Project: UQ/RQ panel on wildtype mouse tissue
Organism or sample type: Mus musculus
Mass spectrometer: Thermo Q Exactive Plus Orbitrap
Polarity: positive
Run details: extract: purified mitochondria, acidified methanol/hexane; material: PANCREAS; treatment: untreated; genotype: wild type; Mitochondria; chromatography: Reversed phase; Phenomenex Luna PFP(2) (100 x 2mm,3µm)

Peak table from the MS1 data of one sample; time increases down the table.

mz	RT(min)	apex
879.612	9.52	3.0e4
686.411	9.52	3.6e4
658.510	9.52	3.3e4
686.543	9.52	2.5e4
730.564	9.53	2.6e4
788.891	9.53	2.4e4
863.621	9.54	2.6e4
879.619	9.54	2.9e4
835.575	9.54	2.6e4
686.396	9.54	3.4e4
753.514	9.54	2.6e4
638.618	9.55	3.4e4
686.411	9.55	3.4e4
611.635	9.56	2.7e4
686.405	9.57	3.8e4
611.620	9.58	2.9e4
701.411	9.59	2.8e4
756.549	9.59	2.3e4
730.548	9.59	2.3e4
631.538	9.62	2.5e4
638.642	9.63	2.9e4
686.531	9.63	2.5e4
730.565	9.64	2.7e4
686.544	9.64	2.5e4
638.618	9.65	3.1e4
750.528	9.65	2.6e4
832.663	9.66	2.8e4
666.635	9.66	3.0e4
788.885	9.67	2.6e4
638.644	9.67	2.8e4
730.426	9.69	3.2e4
639.402	9.69	3.1e4
704.517	9.69	2.7e4
616.588	9.69	5.9e4
606.365	9.69	4.7e4
648.371	9.69	4.5e4
604.346	9.69	4.5e4
683.427	9.69	3.6e4
692.398	9.69	3.4e4
657.367	9.70	7.7e4
740.457	9.70	7.5e4
610.630	9.70	7.0e4
629.314	9.70	3.5e4
650.391	9.70	3.5e4
745.426	9.70	3.0e4
702.406	9.70	2.6e4
919.713	9.70	2.5e4
767.540	9.70	4.0e4
922.729	9.70	3.1e4
607.376	9.70	2.5e4
694.422	9.70	2.4e4
621.897	9.70	2.4e4
722.504	9.70	7.1e4
665.433	9.70	6.3e4
643.397	9.70	3.9e4
687.433	9.70	3.6e4
709.949	9.70	2.7e4
665.920	9.70	2.5e4
731.447	9.70	2.5e4
817.568	9.70	7.0e4
798.530	9.70	6.2e4
750.535	9.70	4.7e4
773.447	9.70	3.1e4
827.485	9.71	7.6e4
795.554	9.71	5.1e4
913.501	9.71	3.8e4
826.472	9.71	3.6e4
833.483	9.71	3.1e4
605.413	9.71	2.8e4
801.041	9.71	2.5e4
903.526	9.71	8.4e4
718.552	9.71	6.7e4
790.029	9.71	6.0e4
873.491	9.71	5.8e4
902.530	9.71	5.7e4
952.774	9.71	5.3e4
686.406	9.71	4.3e4
928.781	9.71	4.2e4
976.771	9.71	3.1e4
827.593	9.71	3.0e4
636.397	9.71	3.0e4
738.502	9.71	2.6e4
940.983	9.71	2.6e4
732.564	9.71	6.6e4
923.473	9.71	5.3e4
815.520	9.71	5.3e4
892.028	9.71	4.7e4
621.751	9.71	3.4e4
801.476	9.71	3.4e4
959.547	9.71	3.3e4
802.056	9.71	3.2e4
808.057	9.71	2.9e4
886.023	9.71	2.7e4
649.436	9.71	2.5e4
625.391	9.71	2.4e4
889.522	9.71	7.5e4
781.588	9.71	7.2e4
879.025	9.71	5.6e4
620.434	9.71	5.5e4
961.556	9.71	3.7e4
638.657	9.71	3.6e4
981.428	9.71	2.9e4
996.425	9.71	2.9e4
719.188	9.71	2.6e4
702.188	9.71	2.5e4
884.017	9.72	4.8e4
730.222	9.72	4.3e4
875.011	9.72	3.4e4
623.742	9.72	3.2e4
800.051	9.72	2.9e4
986.416	9.72	4.9e4
632.775	9.72	4.5e4
887.022	9.72	4.3e4
663.336	9.72	4.1e4
864.014	9.72	4.0e4
611.716	9.72	3.2e4
934.968	9.72	3.1e4
612.710	9.72	3.1e4
933.960	9.72	3.1e4
890.032	9.72	2.9e4
707.363	9.72	2.7e4
878.022	9.72	5.3e4
938.545	9.72	5.0e4
631.779	9.72	4.5e4
891.025	9.72	4.4e4
951.562	9.72	4.1e4
729.226	9.72	3.9e4
976.424	9.72	3.8e4
720.202	9.72	3.7e4
648.680	9.72	3.5e4
719.573	9.72	3.5e4
750.551	9.72	3.3e4
965.447	9.72	3.1e4
932.970	9.72	2.8e4
610.176	9.72	2.8e4
630.773	9.72	2.6e4
925.981	9.72	2.4e4
935.520	9.72	7.0e4
962.574	9.72	6.9e4
897.042	9.72	5.5e4
928.769	9.72	4.1e4
805.054	9.72	3.7e4
636.160	9.72	2.7e4
821.457	9.72	2.6e4
844.993	9.72	2.6e4
668.633	9.72	2.5e4
798.633	9.72	2.5e4
649.680	9.72	2.4e4
936.533	9.73	7.7e4
802.624	9.73	6.2e4
913.470	9.73	4.8e4
928.471	9.73	4.1e4
875.996	9.73	4.0e4
816.066	9.73	3.9e4
985.422	9.73	3.5e4
851.007	9.73	3.2e4
943.969	9.73	3.1e4
834.010	9.73	2.9e4
690.722	9.73	2.4e4
964.584	9.73	7.9e4
883.016	9.73	6.7e4
887.520	9.73	6.1e4
619.309	9.73	5.9e4
779.563	9.73	4.9e4
818.602	9.73	4.6e4
991.435	9.73	4.4e4
737.586	9.73	4.1e4
938.956	9.73	4.1e4
946.940	9.73	3.9e4
928.563	9.73	3.7e4
990.424	9.73	3.6e4
644.497	9.73	3.4e4
956.467	9.73	3.3e4
978.439	9.73	3.1e4
708.490	9.73	2.8e4
884.748	9.73	2.8e4
821.034	9.73	2.7e4
618.677	9.73	2.4e4
901.522	9.73	8.3e4
880.002	9.73	5.3e4
887.001	9.73	4.6e4
858.989	9.73	4.5e4
765.628	9.73	4.2e4
997.428	9.73	3.9e4
973.451	9.73	3.8e4
932.952	9.73	3.5e4
979.437	9.73	3.2e4
902.011	9.73	3.0e4
795.050	9.73	2.5e4
732.558	9.73	7.5e4
906.487	9.73	5.9e4
967.474	9.73	5.4e4
864.002	9.73	5.2e4
969.463	9.73	4.7e4
862.994	9.73	4.5e4
890.006	9.73	4.5e4
849.994	9.73	4.3e4
843.987	9.73	4.0e4
820.594	9.73	3.7e4
704.550	9.73	3.6e4
